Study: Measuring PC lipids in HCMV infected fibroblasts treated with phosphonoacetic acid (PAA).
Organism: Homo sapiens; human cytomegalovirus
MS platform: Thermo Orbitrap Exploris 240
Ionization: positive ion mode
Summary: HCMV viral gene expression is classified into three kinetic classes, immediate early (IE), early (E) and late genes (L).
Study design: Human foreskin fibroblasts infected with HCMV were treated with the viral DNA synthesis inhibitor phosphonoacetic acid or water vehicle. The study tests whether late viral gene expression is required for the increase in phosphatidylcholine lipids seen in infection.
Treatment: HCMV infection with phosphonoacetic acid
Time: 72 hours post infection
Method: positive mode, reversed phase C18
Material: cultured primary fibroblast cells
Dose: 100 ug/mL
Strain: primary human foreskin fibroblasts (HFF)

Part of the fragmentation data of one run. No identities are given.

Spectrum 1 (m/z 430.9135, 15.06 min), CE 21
strong (>30%): 158.964
medium (5-30%): 60.081 64.977 430.916
weak (<5%): 63.967 98.984 103.927 113.846 179.875 189.779 234.975 254.933 311.296 393.795

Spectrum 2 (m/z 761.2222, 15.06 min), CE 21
strong (>30%): 184.073 761.219
medium (5-30%): 80.948 350.651 352.898 509.567

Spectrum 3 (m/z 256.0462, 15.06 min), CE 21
strong (>30%): 194.009 256.046
medium (5-30%): 88.076 125.107 157.079

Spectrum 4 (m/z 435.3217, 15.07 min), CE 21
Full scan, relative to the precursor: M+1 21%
strong (>30%): 52.914 60.940 69.914 87.015 155.169 356.969 435.325

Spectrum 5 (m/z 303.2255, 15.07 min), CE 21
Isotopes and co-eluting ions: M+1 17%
strong (>30%): 102.128
medium (5-30%): 50.995 88.112 109.119

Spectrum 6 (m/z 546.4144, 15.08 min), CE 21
strong (>30%): 156.138
medium (5-30%): 63.008 189.019 274.042 420.783 423.150

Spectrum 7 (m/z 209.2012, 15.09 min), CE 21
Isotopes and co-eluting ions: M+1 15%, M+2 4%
strong (>30%): 209.201
weak (<5%): 149.023 167.034

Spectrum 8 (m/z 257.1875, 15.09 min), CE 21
strong (>30%): 257.188
weak (<5%): 94.112 126.854 177.920 194.009 195.012

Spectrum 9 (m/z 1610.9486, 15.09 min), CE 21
strong (>30%): 221.085 299.062 355.070 429.087 1610.934
medium (5-30%): 180.376 225.043 281.052 281.441 328.912 357.070 552.610 1402.178 1435.884

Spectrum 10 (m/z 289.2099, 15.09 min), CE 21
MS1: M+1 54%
strong (>30%): 88.112
medium (5-30%): 91.047 147.868 148.888 150.071 280.855

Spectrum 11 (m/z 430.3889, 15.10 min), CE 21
strong (>30%): 158.964
medium (5-30%): 60.081 64.978 98.984 430.388
weak (<5%): 54.081 208.953 311.295 354.934

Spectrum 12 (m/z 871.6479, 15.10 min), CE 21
strong (>30%): 209.201
medium (5-30%): 178.137 208.800 238.797 263.797 478.679 492.906 560.021 749.951 853.303

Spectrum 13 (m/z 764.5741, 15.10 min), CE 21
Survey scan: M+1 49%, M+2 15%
strong (>30%): 102.128 764.574

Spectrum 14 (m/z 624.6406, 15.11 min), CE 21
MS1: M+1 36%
strong (>30%): 88.112 624.633
medium (5-30%): 221.085 239.095 276.951 361.980 374.729 427.178 465.843 480.538 513.259 537.533 565.565 585.869

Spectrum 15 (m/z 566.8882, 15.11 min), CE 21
strong (>30%): 158.964 203.085 281.296 282.280 283.283 299.305 300.309 310.310 310.331 311.314 328.340
medium (5-30%): 267.924 430.913 495.831

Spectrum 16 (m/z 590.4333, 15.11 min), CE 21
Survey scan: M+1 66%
strong (>30%): 102.128
medium (5-30%): 231.063 259.159 549.509 590.432

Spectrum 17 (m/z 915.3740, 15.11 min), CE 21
strong (>30%): 322.317 464.887

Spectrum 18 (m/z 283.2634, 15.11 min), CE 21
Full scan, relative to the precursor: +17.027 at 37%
strong (>30%): 283.263
medium (5-30%): 99.859 121.101
weak (<5%): 95.037

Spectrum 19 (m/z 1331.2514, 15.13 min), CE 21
strong (>30%): 149.133 160.863 161.133 163.148 189.163 232.217 484.435 863.388 1050.769 1315.222

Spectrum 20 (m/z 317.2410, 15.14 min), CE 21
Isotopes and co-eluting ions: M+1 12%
strong (>30%): 102.128
medium (5-30%): 90.098 102.980 138.058

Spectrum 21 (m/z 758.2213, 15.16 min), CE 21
strong (>30%): 299.062 758.221
medium (5-30%): 149.045 221.085 225.043 239.095 281.051 341.017 355.070 359.028 415.036 429.090 503.108
weak (<5%): 184.073

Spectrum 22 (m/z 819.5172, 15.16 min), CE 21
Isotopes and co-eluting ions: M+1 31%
strong (>30%): 104.108 115.020 156.175 237.884 346.393 420.379 538.581

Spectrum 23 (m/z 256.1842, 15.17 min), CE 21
strong (>30%): 256.184
medium (5-30%): 194.009
weak (<5%): 125.107

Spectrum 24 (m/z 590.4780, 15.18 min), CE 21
strong (>30%): 102.128
medium (5-30%): 92.065 117.965 127.885 175.184 385.412 431.035 443.109 543.108

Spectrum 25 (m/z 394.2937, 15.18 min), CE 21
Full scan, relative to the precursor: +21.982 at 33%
strong (>30%): 71.086 99.969 150.027 151.028 209.118 335.329 394.299

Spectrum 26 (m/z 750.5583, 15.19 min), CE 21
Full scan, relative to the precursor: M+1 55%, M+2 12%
strong (>30%): 88.112 750.558

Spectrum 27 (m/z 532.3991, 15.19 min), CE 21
strong (>30%): 142.123 274.333
medium (5-30%): 63.896 123.843 123.941 127.852 133.893 500.759

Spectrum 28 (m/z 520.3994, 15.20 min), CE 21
strong (>30%): 88.960 92.057 102.128 124.900 133.048 268.172 369.671 462.235

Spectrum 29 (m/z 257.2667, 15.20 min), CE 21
strong (>30%): 257.267
weak (<5%): 80.989 112.024 194.009 195.013 196.005 203.086

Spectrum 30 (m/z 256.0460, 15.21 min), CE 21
strong (>30%): 194.009 256.046
medium (5-30%): 88.076 125.107

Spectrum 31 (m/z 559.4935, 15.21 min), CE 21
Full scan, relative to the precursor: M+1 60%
strong (>30%): 61.990 212.978 232.784 265.313 277.173 285.340 475.400 489.187 517.447

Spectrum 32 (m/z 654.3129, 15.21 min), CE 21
strong (>30%): 88.112
medium (5-30%): 121.868 185.058 195.193 208.264 371.748 518.924 560.831

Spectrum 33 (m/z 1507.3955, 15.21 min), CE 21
strong (>30%): 164.433 196.126 198.203 202.067 219.387 261.646 554.788 579.486 1047.343

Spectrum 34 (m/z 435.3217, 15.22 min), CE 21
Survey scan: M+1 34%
strong (>30%): 279.320 435.325
medium (5-30%): 64.977 140.076

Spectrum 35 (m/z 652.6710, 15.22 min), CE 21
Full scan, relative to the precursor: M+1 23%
strong (>30%): 88.112
medium (5-30%): 90.041 136.034 196.800 347.905 357.117 614.551 652.672

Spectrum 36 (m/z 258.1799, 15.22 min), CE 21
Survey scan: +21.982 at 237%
strong (>30%): 258.179
medium (5-30%): 196.005
weak (<5%): 93.012 125.993 137.862 254.027

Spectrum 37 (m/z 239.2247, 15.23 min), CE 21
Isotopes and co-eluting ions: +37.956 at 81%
strong (>30%): 102.128
medium (5-30%): 193.122

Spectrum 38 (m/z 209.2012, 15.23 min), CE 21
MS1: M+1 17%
strong (>30%): 209.201
weak (<5%): 149.023 167.034

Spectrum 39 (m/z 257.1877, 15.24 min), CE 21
strong (>30%): 257.188
weak (<5%): 163.193 168.088 188.919 195.012 196.005

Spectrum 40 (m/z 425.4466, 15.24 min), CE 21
strong (>30%): 108.082 183.208 183.857 249.923 357.256 380.833 397.381

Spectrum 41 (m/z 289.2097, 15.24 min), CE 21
strong (>30%): 88.112
medium (5-30%): 50.880 53.107 54.256 61.414 63.888 65.480 70.244 79.195 82.779 115.760 150.534

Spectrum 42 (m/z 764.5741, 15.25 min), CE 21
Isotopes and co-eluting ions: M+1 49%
strong (>30%): 102.128 764.574

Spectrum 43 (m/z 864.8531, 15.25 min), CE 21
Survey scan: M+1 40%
strong (>30%): 369.352
medium (5-30%): 120.161 363.424 563.771 693.894

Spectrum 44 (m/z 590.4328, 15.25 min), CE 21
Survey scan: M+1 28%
strong (>30%): 102.128
medium (5-30%): 78.903 197.825 241.877 245.308 259.321 328.107 388.698 423.403 590.431

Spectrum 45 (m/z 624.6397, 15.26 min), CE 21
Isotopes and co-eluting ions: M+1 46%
strong (>30%): 88.112 624.635
medium (5-30%): 80.948 219.789 239.095 324.915 369.120 463.983 513.257 537.537 565.564 572.677

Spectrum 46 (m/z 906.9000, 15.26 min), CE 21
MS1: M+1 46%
strong (>30%): 127.998 210.974 221.085 299.062 341.019 355.071 359.029 429.091 430.087 443.171 496.372 631.270 691.429 755.879

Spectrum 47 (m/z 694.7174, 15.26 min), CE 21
strong (>30%): 102.128
medium (5-30%): 112.900 158.992 473.278

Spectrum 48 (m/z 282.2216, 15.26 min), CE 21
strong (>30%): 282.222
medium (5-30%): 278.038
weak (<5%): 65.082 67.937 69.937 70.907 87.007 89.047

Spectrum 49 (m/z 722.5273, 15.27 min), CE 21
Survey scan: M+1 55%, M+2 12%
strong (>30%): 722.526
medium (5-30%): 495.265 551.327 607.391 663.452
weak (<5%): 264.172 360.328 367.996 554.536 664.458

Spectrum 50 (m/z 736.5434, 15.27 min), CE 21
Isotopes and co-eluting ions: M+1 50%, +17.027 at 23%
strong (>30%): 736.543
medium (5-30%): 551.329 607.390 663.452
weak (<5%): 272.908 295.091 307.153 370.191 424.209 495.267

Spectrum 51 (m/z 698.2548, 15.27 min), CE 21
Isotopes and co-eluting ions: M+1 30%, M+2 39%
strong (>30%): 102.128 295.103 369.122 698.255
medium (5-30%): 145.132 216.770 221.085 239.095 426.093 561.079

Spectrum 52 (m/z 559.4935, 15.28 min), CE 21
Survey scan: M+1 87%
strong (>30%): 119.834 143.188 158.964 170.154 251.015 264.046 276.944 282.020

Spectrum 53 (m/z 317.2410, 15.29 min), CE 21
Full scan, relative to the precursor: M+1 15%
strong (>30%): 102.128
medium (5-30%): 159.921 178.967

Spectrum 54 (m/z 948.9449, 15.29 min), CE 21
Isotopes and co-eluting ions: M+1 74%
strong (>30%): 102.128 261.905 372.357 419.338 627.052 733.860 744.245 860.122
medium (5-30%): 225.173 396.757 738.105

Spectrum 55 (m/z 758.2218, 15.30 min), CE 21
strong (>30%): 758.221
medium (5-30%): 149.045 221.085 239.095 281.050 299.062 341.018 355.069 359.028 415.036 429.089 503.108
weak (<5%): 225.043 344.978

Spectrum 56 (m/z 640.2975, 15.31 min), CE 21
strong (>30%): 102.127
medium (5-30%): 68.005 72.897 95.005 103.131 175.071 359.087

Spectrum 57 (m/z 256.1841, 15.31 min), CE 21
strong (>30%): 256.184
weak (<5%): 125.107 194.009

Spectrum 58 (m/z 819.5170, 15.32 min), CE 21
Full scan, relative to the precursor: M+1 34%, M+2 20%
strong (>30%): 88.064 96.882 156.175 273.857 284.970

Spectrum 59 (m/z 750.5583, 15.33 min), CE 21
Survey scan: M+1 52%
strong (>30%): 88.112 750.558

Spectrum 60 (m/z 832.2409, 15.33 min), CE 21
strong (>30%): 355.071 832.240
medium (5-30%): 170.190 221.085 225.043 239.095 281.051 299.062 359.029 564.693 718.635 749.058
weak (<5%): 189.134 415.039
